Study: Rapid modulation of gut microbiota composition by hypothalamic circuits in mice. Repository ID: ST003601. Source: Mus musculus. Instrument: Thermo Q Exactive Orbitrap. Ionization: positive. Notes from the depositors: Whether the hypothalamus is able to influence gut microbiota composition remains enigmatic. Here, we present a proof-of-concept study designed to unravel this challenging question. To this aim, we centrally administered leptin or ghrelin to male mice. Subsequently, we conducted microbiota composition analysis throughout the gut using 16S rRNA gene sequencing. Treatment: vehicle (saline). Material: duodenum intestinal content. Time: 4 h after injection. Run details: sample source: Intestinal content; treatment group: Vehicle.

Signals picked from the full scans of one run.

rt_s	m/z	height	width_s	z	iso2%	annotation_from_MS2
805	258.1214	4.4e6	16	-	-
805	296.0654	2.2e6	19	-	-	C8H20NO6P [M+K]+
809	258.1101	9.5e8	13	1	1
809	132.1019	6.9e7	51	1	1
809	515.2130	6.3e7	13	1	3	C16H41N2O12P2+
809	139.1190	5.8e6	22	-	-
809	772.3153	4.8e6	13	1	-
809	62.0603	2.9e6	48	-	-
809	259.1078	2.9e6	13	-	-
809	124.9991	2.5e6	13	-	-
809	184.0732	2.5e6	16	-	-	C5H15NO4P+
809	124.1001	2.4e6	29	-	-
809	104.1071	2.4e6	19	1	-	C5H14NO [M]+
809	64.5264	2.3e6	13	-	-
812	83.0604	8.5e7	42	1	-
812	116.0706	1.9e7	32	1	1
812	122.0844	4.6e6	26	-	-
812	537.1946	4.5e6	16	1	4	C16H40N2NaO12P2+
815	84.0637	3.9e6	324	-	-
821	132.0768	4.0e6	51	1	-
828	81.0448	1.9e7	26	1	-
828	95.0604	7.1e6	61	-	-	C5H7N2+
831	90.0550	5.8e7	48	-	-
831	116.0706	1.4e7	35	-	-
831	115.0695	7.7e6	215	-	-
831	76.0394	7.7e6	55	-	-
831	64.0160	3.3e6	26	-	-
831	74.0601	2.4e6	26	1	-
831	115.0632	2.0e6	215	-	-
834	104.0706	2.4e6	32	-	-	C4H10NO2+
841	227.1250	2.7e6	58	-	-	C8H15N6O2+
841	105.0424	2.3e6	45	1	2	C4H6N2Na+
847	74.0601	2.1e6	19	-	-
850	90.0551	2.2e7	13	-	-
857	123.0552	3.2e6	29	-	-
860	116.0706	9.3e6	26	-	-
860	137.0458	4.7e6	67	-	-
860	104.0706	3.0e6	32	-	-	C4H10NO2+
860	133.1054	2.1e6	19	-	-
860	62.0603	2.0e6	48	-	-
866	123.0553	2.9e6	102	-	-	Nicotinamide, C6H6N2O [M+H]+
869	83.0604	6.8e7	35	-	-
869	151.0614	5.6e6	35	-	-	C6H7N4O+
873	206.0552	5.4e6	29	-	-
876	184.0734	3.6e8	16	1	1	C5H15NO4P+
876	367.1391	4.7e7	19	1	2
876	550.2053	5.6e6	13	1	4
882	83.0604	7.5e7	22	-	-
885	81.0448	1.7e7	29	-	-
898	203.1503	5.1e6	13	1	1
901	132.0768	2.3e6	51	-	-
904	95.0604	6.6e6	109	-	-	C5H7N2+
908	81.0448	1.7e7	93	-	-
908	90.0914	5.8e6	41	-	-
914	83.0604	6.0e7	16	1	-
924	64.0160	2.4e6	13	-	-
940	90.0550	1.8e7	19	-	-
943	83.0604	5.6e7	38	1	-
956	170.0924	3.8e6	16	1	-
965	156.0768	4.4e7	10	1	-
965	104.0706	2.0e6	13	-	-
968	165.0880	1.7e7	16	1	-
972	116.0705	1.1e7	19	-	-
972	122.0844	2.4e6	35	-	-
975	132.1019	4.3e7	42	-	-	C6H14NO2+
975	166.0862	1.2e7	42	-	-	Phenylalanine, C9H11NO2 [M+H]+
975	151.0614	6.7e6	39	-	-	C6H7N4O+
975	137.0458	6.6e6	109	-	-
975	90.0914	5.8e6	55	-	-
975	139.1190	4.1e6	35	-	-
975	104.0706	2.8e6	26	-	-
975	122.0964	2.0e6	164	1	-
978	83.0604	5.8e7	45	1	-
978	100.0757	2.0e6	39	-	-
981	95.0604	5.8e6	19	-	-	C5H7N2+
988	123.0553	3.1e6	39	1	-	Nicotinamide, C6H6N2O [M+H]+
991	175.1190	3.0e7	13	1	-	Arginine, C6H14N4O2 [M+H]+
997	170.0923	2.6e6	13	1	-	C7H12N3O2+
1007	83.0604	5.7e7	26	1	-
1007	81.0448	1.5e7	16	-	-
1007	227.1138	2.8e6	13	1	-	C9H15N4O3+
1010	137.0458	5.6e6	32	-	-
1010	105.0424	2.1e6	135	-	-	C4H6N2Na+
1017	147.1128	9.7e6	13	1	-
1017	179.1284	4.1e6	19	2	-
1017	130.0863	2.5e6	55	1	-	C6H12NO2+
1033	83.0604	5.4e7	42	-	-
1039	114.0663	2.8e8	42	1	4
1039	132.1019	3.4e7	45	1	-
1039	90.0550	3.1e7	77	-	-
1039	118.0862	1.5e7	48	-	-
1039	115.0695	1.3e7	42	-	-
1039	227.1249	4.9e6	42	1	-	C8H15N6O2+
1039	76.0394	4.2e6	77	-	-
1039	150.0583	3.7e6	48	-	-	Methionine, C5H11NO2S [M+H]+
1039	115.0632	3.2e6	42	1	-
1039	139.1190	3.1e6	16	-	-
1039	136.0618	2.9e6	68	-	-	C5H6N5+
1039	104.0706	2.3e6	22	-	-	C4H10NO2+
1042	62.0603	2.5e6	186	1	-
